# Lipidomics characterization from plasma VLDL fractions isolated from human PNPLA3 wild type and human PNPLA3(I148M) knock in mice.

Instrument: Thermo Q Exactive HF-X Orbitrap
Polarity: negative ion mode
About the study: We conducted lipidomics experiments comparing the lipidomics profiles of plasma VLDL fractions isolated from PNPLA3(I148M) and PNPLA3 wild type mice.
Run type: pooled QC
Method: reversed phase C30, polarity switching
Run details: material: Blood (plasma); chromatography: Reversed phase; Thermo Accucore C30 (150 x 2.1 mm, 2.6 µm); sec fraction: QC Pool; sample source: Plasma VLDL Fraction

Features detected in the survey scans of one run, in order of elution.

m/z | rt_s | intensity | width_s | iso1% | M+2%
522.911 | 1498 | 1.6e5 | 57 | - | -
1028.077 | 1498 | 1.4e5 | 5 | - | -
241.095 | 1499 | 1.6e5 | 33 | - | -
815.860 | 1499 | 1.3e5 | 13 | - | -
200.919 | 1499 | 1.3e5 | 5 | - | -
508.869 | 1499 | 1.1e5 | 10 | - | -
793.765 | 1500 | 2.4e5 | 27 | - | -
1041.911 | 1500 | 1.6e5 | 15 | - | -
373.295 | 1500 | 1.5e5 | 10 | - | -
249.117 | 1500 | 1.4e5 | 3 | - | -
584.841 | 1500 | 1.2e5 | 10 | - | -
224.865 | 1500 | 2.9e5 | 83 | - | -
948.941 | 1500 | 1.9e5 | 39 | - | -
229.051 | 1500 | 1.8e5 | 13 | - | -
249.214 | 1500 | 1.7e5 | 20 | - | -
678.687 | 1500 | 1.4e5 | 8 | - | -
588.836 | 1500 | 1.4e5 | 23 | - | -
255.110 | 1500 | 1.3e5 | 10 | - | -
248.730 | 1501 | 3.2e5 | 30 | - | -
1071.946 | 1501 | 1.6e5 | 14 | - | -
472.912 | 1501 | 1.4e5 | 42 | - | -
282.098 | 1501 | 1.4e5 | 7 | - | -
801.845 | 1501 | 1.4e5 | 14 | - | -
720.733 | 1501 | 1.2e5 | 14 | - | -
469.427 | 1502 | 1.6e5 | 8 | - | -
497.421 | 1503 | 2.1e5 | 37 | - | -
624.603 | 1503 | 2.1e5 | 89 | - | -
818.843 | 1503 | 2.0e5 | 26 | - | -
790.812 | 1503 | 1.4e5 | 25 | - | -
345.264 | 1503 | 1.3e5 | 22 | - | -
572.822 | 1503 | 1.2e5 | 23 | - | -
710.648 | 1504 | 1.9e5 | 34 | - | -
232.932 | 1504 | 1.9e5 | 36 | - | -
508.894 | 1504 | 1.8e5 | 88 | - | -
472.936 | 1504 | 1.6e5 | 39 | - | -
490.859 | 1504 | 1.5e5 | 19 | - | -
1012.875 | 1504 | 1.3e5 | 22 | - | -
650.655 | 1504 | 1.3e5 | 10 | - | -
510.883 | 1504 | 1.2e5 | 12 | - | -
932.949 | 1504 | 1.2e5 | 8 | - | -
820.822 | 1505 | 1.5e5 | 13 | - | -
485.163 | 1505 | 1.3e5 | 17 | - | -
1210.099 | 1505 | 1.3e5 | 5 | - | -
987.033 | 1505 | 1.3e5 | 10 | - | -
1172.996 | 1505 | 1.2e5 | 4 | - | -
1201.028 | 1505 | 1.1e5 | 7 | - | -
247.795 | 1505 | 1.1e5 | 15 | - | -
905.889 | 1505 | 1.0e5 | 3 | - | -
426.404 | 1506 | 1.6e5 | 36 | - | -
215.128 | 1506 | 1.2e5 | 15 | - | -
734.749 | 1506 | 1.0e5 | 9 | - | -
238.932 | 1507 | 2.1e5 | 24 | - | -
737.581 | 1507 | 2.0e5 | 11 | - | -
414.125 | 1507 | 1.7e5 | 19 | - | -
428.102 | 1507 | 1.5e5 | 37 | - | -
556.872 | 1507 | 1.4e5 | 13 | - | -
249.119 | 1507 | 1.3e5 | 20 | - | -
539.468 | 1507 | 1.3e5 | 14 | - | -
486.952 | 1507 | 1.1e5 | 14 | - | -
719.588 | 1507 | 1.7e5 | 26 | - | -
269.140 | 1507 | 1.4e5 | 23 | - | -
265.148 | 1507 | 1.3e5 | 17 | - | -
504.876 | 1507 | 1.2e5 | 16 | - | -
397.369 | 1508 | 3.4e5 | 17 | - | -
986.028 | 1508 | 2.3e5 | 11 | - | -
512.478 | 1508 | 2.0e5 | 119 | - | -
837.819 | 1508 | 1.5e5 | 17 | - | -
933.921 | 1508 | 1.4e5 | 13 | - | -
548.883 | 1508 | 1.2e5 | 13 | - | -
553.483 | 1509 | 1.6e5 | 18 | - | -
580.577 | 1509 | 1.5e5 | 10 | - | -
313.046 | 1509 | 1.2e5 | 5 | - | -
490.962 | 1509 | 1.0e5 | 9 | - | -
854.962 | 1510 | 1.6e5 | 25 | - | -
930.969 | 1510 | 1.6e5 | 43 | - | -
599.551 | 1510 | 1.6e5 | 25 | - | -
317.232 | 1510 | 1.4e5 | 9 | - | -
748.620 | 1510 | 1.3e5 | 24 | - | -
250.964 | 1511 | 2.0e5 | 51 | - | -
1000.043 | 1511 | 1.8e5 | 14 | - | -
1128.008 | 1511 | 1.8e5 | 36 | - | -
1014.062 | 1511 | 1.7e5 | 30 | 57 | -
622.624 | 1511 | 1.6e5 | 10 | - | -
847.849 | 1511 | 1.6e5 | 9 | - | -
877.860 | 1511 | 1.3e5 | 10 | - | -
554.505 | 1511 | 1.3e5 | 20 | - | -
375.164 | 1511 | 1.1e5 | 6 | - | -
248.949 | 1512 | 3.2e5 | 12 | - | -
860.891 | 1512 | 1.5e5 | 7 | - | -
442.895 | 1512 | 1.5e5 | 31 | - | -
456.898 | 1512 | 1.5e5 | 13 | - | -
678.686 | 1512 | 1.3e5 | 7 | - | -
458.393 | 1513 | 3.2e5 | 18 | - | -
224.866 | 1513 | 2.5e5 | 22 | - | -
846.875 | 1513 | 1.8e5 | 15 | - | -
246.978 | 1513 | 1.8e5 | 16 | - | -
426.985 | 1513 | 1.6e5 | 11 | - | -
1028.075 | 1513 | 1.5e5 | 4 | - | -
301.525 | 1513 | 1.3e5 | 11 | - | -
594.964 | 1513 | 1.1e5 | 6 | - | -
248.731 | 1514 | 2.7e5 | 9 | - | -
1211.102 | 1514 | 1.6e5 | 5 | - | -
460.892 | 1514 | 1.2e5 | 12 | - | -
829.875 | 1514 | 1.1e5 | 6 | - | -
441.395 | 1514 | 1.0e5 | 7 | - | -
793.630 | 1514 | 1.8e5 | 10 | - | -
586.838 | 1514 | 1.8e5 | 40 | - | -
787.829 | 1514 | 1.5e5 | 19 | - | -
822.800 | 1514 | 1.3e5 | 9 | - | -
467.948 | 1514 | 1.3e5 | 30 | - | -
794.953 | 1514 | 1.1e5 | 7 | - | -
300.976 | 1514 | 1.1e5 | 8 | - | -
542.856 | 1514 | 1.1e5 | 7 | - | -
627.582 | 1514 | 9.5e4 | 6 | - | -
515.456 | 1514 | 9.5e4 | 9 | - | -
664.670 | 1515 | 1.3e5 | 8 | - | -
511.437 | 1515 | 1.2e5 | 5 | - | -
1210.099 | 1515 | 1.2e5 | 6 | - | -
257.126 | 1515 | 1.1e5 | 10 | - | -
365.135 | 1515 | 1.1e5 | 9 | - | -
287.070 | 1516 | 1.9e5 | 13 | - | -
273.121 | 1516 | 1.6e5 | 25 | - | -
314.109 | 1516 | 1.4e5 | 14 | - | -
317.097 | 1516 | 1.4e5 | 19 | - | -
241.095 | 1516 | 1.3e5 | 17 | - | -
494.971 | 1516 | 8.9e4 | 7 | - | -
202.918 | 1517 | 1.4e5 | 12 | - | -
570.890 | 1517 | 1.0e5 | 5 | - | -
1165.989 | 1518 | 1.1e5 | 18 | - | -
287.099 | 1519 | 3.2e5 | 12 | - | -
253.089 | 1519 | 1.9e5 | 5 | - | -
219.110 | 1519 | 1.7e5 | 5 | - | -
1965.936 | 1519 | 1.5e5 | 13 | - | -
278.111 | 1519 | 1.5e5 | 10 | - | -
510.883 | 1519 | 9.8e4 | 10 | - | -
374.907 | 1520 | 1.5e5 | 4 | - | -
838.949 | 1520 | 1.5e5 | 5 | - | -
287.148 | 1520 | 1.4e5 | 8 | - | -
213.099 | 1520 | 1.3e5 | 17 | - | -
1733.942 | 1520 | 1.3e5 | 20 | - | -
266.910 | 1520 | 1.3e5 | 11 | - | -
334.898 | 1520 | 1.2e5 | 5 | - | -
227.115 | 1520 | 1.2e5 | 9 | - | -
275.137 | 1520 | 1.1e5 | 7 | - | -
286.116 | 1520 | 9.9e4 | 11 | - | -
303.132 | 1520 | 9.2e4 | 10 | - | -
299.148 | 1520 | 3.4e5 | 6 | - | -
248.943 | 1520 | 2.6e5 | 10 | - | -
249.007 | 1520 | 2.6e5 | 19 | - | -
397.146 | 1520 | 2.4e5 | 7 | - | -
333.154 | 1520 | 2.3e5 | 6 | - | -
439.889 | 1520 | 2.1e5 | 6 | - | -
385.147 | 1520 | 2.0e5 | 8 | - | -
356.120 | 1520 | 1.9e5 | 7 | - | -
258.121 | 1520 | 1.8e5 | 8 | - | -
344.119 | 1520 | 1.7e5 | 7 | - | -
311.098 | 1520 | 1.7e5 | 5 | - | -
285.968 | 1520 | 1.5e5 | 14 | - | -
349.140 | 1520 | 1.5e5 | 8 | - | -
363.877 | 1520 | 1.4e5 | 10 | - | -
401.142 | 1520 | 1.4e5 | 9 | - | -
318.142 | 1520 | 1.3e5 | 8 | - | -
311.148 | 1520 | 1.3e5 | 7 | - | -
304.127 | 1520 | 1.2e5 | 12 | - | -
229.131 | 1520 | 1.2e5 | 9 | - | -
213.049 | 1520 | 1.1e5 | 5 | - | -
208.073 | 1520 | 1.1e5 | 24 | - | -
249.213 | 1520 | 9.2e4 | 7 | - | -
443.152 | 1521 | 3.4e5 | 9 | - | -
357.153 | 1521 | 2.9e5 | 11 | - | -
792.862 | 1521 | 2.6e5 | 4 | - | -
332.923 | 1521 | 2.6e5 | 5 | - | -
724.875 | 1521 | 2.6e5 | 5 | - | -
411.162 | 1521 | 2.3e5 | 8 | - | -
347.169 | 1521 | 2.2e5 | 6 | - | -
430.929 | 1521 | 2.0e5 | 6 | - | -
341.158 | 1521 | 2.0e5 | 9 | - | -
379.151 | 1521 | 1.7e5 | 9 | - | -
429.173 | 1521 | 1.7e5 | 10 | - | -
468.897 | 1521 | 1.6e5 | 9 | - | -
373.185 | 1521 | 1.6e5 | 5 | - | -
363.004 | 1521 | 1.5e5 | 4 | - | -
507.877 | 1521 | 1.5e5 | 9 | - | -
473.213 | 1521 | 1.4e5 | 4 | - | -
566.904 | 1521 | 1.4e5 | 4 | - | -
582.882 | 1521 | 1.3e5 | 8 | - | -
216.112 | 1521 | 1.1e5 | 5 | - | -
361.185 | 1521 | 1.1e5 | 7 | - | -
430.992 | 1521 | 9.9e4 | 5 | - | -
928.838 | 1521 | 9.0e4 | 4 | - | -
297.169 | 1521 | 8.5e4 | 6 | - | -
327.143 | 1522 | 2.7e5 | 6 | - | -
446.907 | 1522 | 2.5e5 | 6 | - | -
264.935 | 1522 | 2.3e5 | 8 | - | -
385.185 | 1522 | 2.3e5 | 4 | - | -
272.137 | 1522 | 2.2e5 | 6 | - | -
371.902 | 1522 | 2.2e5 | 10 | - | -
371.169 | 1522 | 2.1e5 | 8 | - | -
427.207 | 1522 | 2.0e5 | 5 | - | -
229.916 | 1522 | 2.0e5 | 12 | - | -
439.156 | 1522 | 1.9e5 | 7 | - | -
369.153 | 1522 | 1.8e5 | 8 | - | -
514.894 | 1522 | 1.8e5 | 6 | - | -
325.164 | 1522 | 1.7e5 | 5 | - | -
345.153 | 1522 | 1.7e5 | 5 | - | -
441.172 | 1522 | 1.7e5 | 8 | - | -
386.180 | 1522 | 1.7e5 | 7 | - | -
355.174 | 1522 | 1.6e5 | 5 | - | -
439.206 | 1522 | 1.6e5 | 4 | - | -
536.885 | 1522 | 1.6e5 | 6 | - | -
400.910 | 1522 | 1.6e5 | 4 | - | -
443.202 | 1522 | 1.5e5 | 6 | - | -
339.179 | 1522 | 1.5e5 | 5 | - | -
498.917 | 1522 | 1.4e5 | 6 | - | -
387.164 | 1522 | 1.4e5 | 15 | - | -
315.179 | 1522 | 1.3e5 | 5 | - | -
411.211 | 1522 | 1.2e5 | 8 | - | -
484.178 | 1522 | 1.2e5 | 5 | - | -
399.163 | 1522 | 1.1e5 | 4 | - | -
368.169 | 1522 | 1.1e5 | 4 | - | -
321.132 | 1522 | 1.1e5 | 7 | - | -
323.148 | 1522 | 1.0e5 | 4 | - | -
276.131 | 1522 | 9.8e4 | 4 | - | -
416.190 | 1522 | 9.2e4 | 4 | - | -
255.110 | 1522 | 9.1e4 | 11 | - | -
300.132 | 1522 | 9.1e4 | 10 | - | -
343.995 | 1522 | 8.9e4 | 6 | - | -
437.191 | 1522 | 8.7e4 | 4 | - | -
1533.954 | 1522 | 8.4e4 | 14 | - | -
276.974 | 1523 | 2.5e5 | 4 | - | -
296.136 | 1523 | 2.5e5 | 4 | - | -
457.217 | 1523 | 2.3e5 | 5 | - | -
315.143 | 1523 | 2.3e5 | 17 | - | -
349.875 | 1523 | 2.0e5 | 5 | - | -
367.907 | 1523 | 2.0e5 | 10 | - | -
295.016 | 1523 | 1.9e5 | 7 | - | -
259.105 | 1523 | 1.7e5 | 7 | - | -
381.151 | 1523 | 1.6e5 | 9 | - | -
487.228 | 1523 | 1.6e5 | 4 | - | -
398.180 | 1523 | 1.5e5 | 5 | - | -
200.919 | 1523 | 1.4e5 | 21 | - | -
260.916 | 1523 | 1.4e5 | 6 | - | -
425.141 | 1523 | 1.4e5 | 8 | - | -
236.114 | 1523 | 1.3e5 | 4 | - | -
373.148 | 1523 | 1.2e5 | 9 | - | -
273.085 | 1523 | 1.2e5 | 11 | - | -
245.089 | 1523 | 1.2e5 | 14 | - | -
469.167 | 1523 | 1.1e5 | 6 | - | -
248.830 | 1523 | 1.1e5 | 16 | - | -
227.900 | 1523 | 1.0e5 | 5 | - | -
1833.937 | 1523 | 9.8e4 | 7 | - | -
409.196 | 1523 | 9.4e4 | 4 | - | -
412.853 | 1523 | 8.6e4 | 5 | - | -
303.887 | 1524 | 1.5e5 | 9 | - | -
435.895 | 1524 | 1.4e5 | 11 | - | -
270.121 | 1524 | 1.2e5 | 9 | - | -
401.180 | 1524 | 1.1e5 | 5 | - | -
400.195 | 1524 | 1.1e5 | 6 | - | -
469.217 | 1524 | 8.7e4 | 5 | - | -
248.906 | 1525 | 3.4e5 | 16 | - | -
441.136 | 1525 | 2.0e5 | 7 | - | -
249.023 | 1525 | 1.3e5 | 23 | - | -
272.960 | 1525 | 1.1e5 | 10 | - | -
304.915 | 1525 | 8.9e4 | 6 | - | -
301.889 | 1526 | 1.5e5 | 16 | - | -
281.084 | 1528 | 1.1e5 | 30 | - | -
539.788 | 1529 | 2.4e5 | 9 | - | -
248.945 | 1529 | 1.9e5 | 6 | - | -
228.905 | 1529 | 1.4e5 | 7 | - | -
288.140 | 1529 | 1.4e5 | 15 | - | -
227.894 | 1529 | 3.5e5 | 6 | - | -
303.914 | 1529 | 3.5e5 | 6 | - | -
317.966 | 1529 | 3.2e5 | 10 | - | -
293.885 | 1529 | 2.8e5 | 5 | - | -
207.837 | 1529 | 2.8e5 | 4 | - | -
222.878 | 1529 | 2.7e5 | 13 | - | -
307.938 | 1529 | 2.5e5 | 9 | - | -
205.839 | 1529 | 2.3e5 | 6 | - | -
250.981 | 1529 | 2.2e5 | 12 | - | -
283.856 | 1529 | 2.0e5 | 9 | - | -
220.877 | 1529 | 1.6e5 | 18 | - | -
247.984 | 1529 | 1.5e5 | 10 | - | -
219.878 | 1529 | 1.4e5 | 19 | - | -
224.880 | 1529 | 1.0e5 | 13 | - | -
216.880 | 1530 | 1.5e5 | 15 | - | -
209.927 | 1530 | 1.0e5 | 11 | - | -
221.879 | 1530 | 9.6e4 | 19 | - | -
248.938 | 1531 | 9.3e4 | 8 | - | -
274.088 | 1531 | 8.6e4 | 8 | - | -
366.906 | 1532 | 1.6e5 | 13 | - | -
241.947 | 1532 | 1.5e5 | 10 | - | -
248.950 | 1534 | 1.5e5 | 25 | - | -
1305.954 | 1535 | 1.3e5 | 18 | - | -
350.858 | 1535 | 1.3e5 | 16 | - | -
224.863 | 1535 | 1.3e5 | 11 | - | -
237.931 | 1535 | 1.2e5 | 11 | - | -
285.909 | 1535 | 9.6e4 | 36 | - | -
249.042 | 1538 | 3.0e5 | 8 | - | -
204.957 | 1538 | 1.8e5 | 82 | - | -
288.937 | 1538 | 1.7e5 | 12 | - | -
229.937 | 1538 | 1.0e5 | 21 | - | -
535.794 | 1538 | 9.3e4 | 11 | - | -
511.793 | 1541 | 3.5e5 | 8 | - | -
232.931 | 1541 | 2.7e5 | 4 | - | -
390.871 | 1541 | 2.5e5 | 4 | - | -
502.781 | 1541 | 1.9e5 | 13 | - | -
658.716 | 1541 | 1.8e5 | 10 | - | -
543.783 | 1541 | 1.7e5 | 5 | - | -
656.716 | 1541 | 1.6e5 | 8 | - | -
498.786 | 1541 | 1.5e5 | 17 | - | -
467.787 | 1541 | 1.4e5 | 11 | - | -
440.890 | 1541 | 1.1e5 | 37 | - | -
507.798 | 1541 | 1.0e5 | 8 | - | -
365.885 | 1541 | 8.8e4 | 16 | - | -
434.872 | 1545 | 9.0e4 | 19 | - | -
372.902 | 1547 | 1.8e5 | 23 | - | -
203.060 | 1548 | 2.3e5 | 32 | - | -
224.864 | 1548 | 8.8e4 | 12 | - | -
207.837 | 1556 | 9.0e4 | 7 | - | -
224.867 | 1557 | 8.5e4 | 10 | - | -
248.901 | 1564 | 3.7e5 | 4 | - | -
249.050 | 1564 | 1.7e5 | 7 | - | -
225.897 | 1564 | 1.2e5 | 5 | - | -
1205.961 | 1564 | 1.1e5 | 30 | - | -
215.868 | 1565 | 1.3e5 | 9 | - | -
1405.947 | 1566 | 9.0e4 | 34 | - | -
236.930 | 1568 | 9.3e4 | 27 | - | -
248.903 | 1571 | 3.3e5 | 11 | - | -
249.050 | 1571 | 2.4e5 | 6 | - | -
249.002 | 1571 | 1.3e5 | 22 | - | -
248.897 | 1575 | 2.6e5 | 5 | - | -
357.063 | 1579 | 1.3e5 | 9 | - | -
249.051 | 1579 | 1.2e5 | 13 | - | -
249.047 | 1602 | 2.8e5 | 21 | - | -
248.897 | 1603 | 1.7e5 | 18 | - | -
357.062 | 1607 | 9.7e4 | 9 | - | -
249.049 | 1615 | 2.0e5 | 10 | - | -
357.063 | 1616 | 9.8e4 | 6 | - | -
248.945 | 1624 | 9.5e4 | 24 | - | -
249.049 | 1630 | 2.6e5 | 14 | - | -
248.898 | 1633 | 2.7e5 | 21 | - | -
248.901 | 1635 | 3.2e5 | 12 | - | -
249.041 | 1635 | 1.2e5 | 8 | - | -
248.949 | 1636 | 9.2e4 | 17 | - | -
326.866 | 1639 | 9.8e4 | 4 | - | -
249.045 | 1641 | 3.2e5 | 34 | - | -
248.897 | 1641 | 1.6e5 | 6 | - | -
248.904 | 1643 | 2.7e5 | 5 | - | -
248.900 | 1646 | 3.3e5 | 9 | - | -
248.997 | 1647 | 9.2e4 | 14 | - | -
224.868 | 1652 | 1.3e5 | 39 | - | -
1865.936 | 1652 | 1.4e5 | 19 | - | -
249.048 | 1653 | 3.2e5 | 4 | - | -
248.905 | 1653 | 2.7e5 | 9 | - | -
248.898 | 1659 | 3.2e5 | 7 | - | -
200.919 | 1660 | 1.5e5 | 98 | - | -
249.002 | 1670 | 1.4e5 | 56 | - | -
248.898 | 1672 | 3.3e5 | 21 | - | -
352.854 | 1672 | 2.0e5 | 3 | - | -
248.850 | 1672 | 1.2e5 | 51 | - | -
236.929 | 1672 | 9.8e4 | 12 | - | -
250.848 | 1672 | 9.0e4 | 10 | - | -
249.213 | 1672 | 8.7e4 | 10 | - | -
224.866 | 1674 | 9.2e4 | 4 | - | -
249.049 | 1680 | 3.5e5 | 16 | - | -
357.062 | 1683 | 1.1e5 | 10 | - | -
285.909 | 1689 | 1.0e5 | 33 | - | -
248.904 | 1691 | 3.7e5 | 9 | - | -
249.042 | 1696 | 2.9e5 | 6 | - | -
248.941 | 1696 | 1.8e5 | 15 | - | -
249.010 | 1696 | 9.0e4 | 8 | - | -
249.007 | 1696 | 1.7e5 | 78 | - | -
249.049 | 1702 | 3.5e5 | 7 | - | -
225.897 | 1704 | 1.5e5 | 6 | - | -
248.949 | 1708 | 1.6e5 | 32 | - | -
248.945 | 1710 | 1.7e5 | 27 | - | -
224.868 | 1713 | 1.1e5 | 37 | - | -
249.051 | 1714 | 2.1e5 | 15 | - | -
248.949 | 1714 | 1.2e5 | 4 | - | -
236.929 | 1715 | 1.1e5 | 13 | - | -
224.872 | 1717 | 8.7e4 | 15 | - | -
249.213 | 1726 | 8.8e4 | 16 | - | -
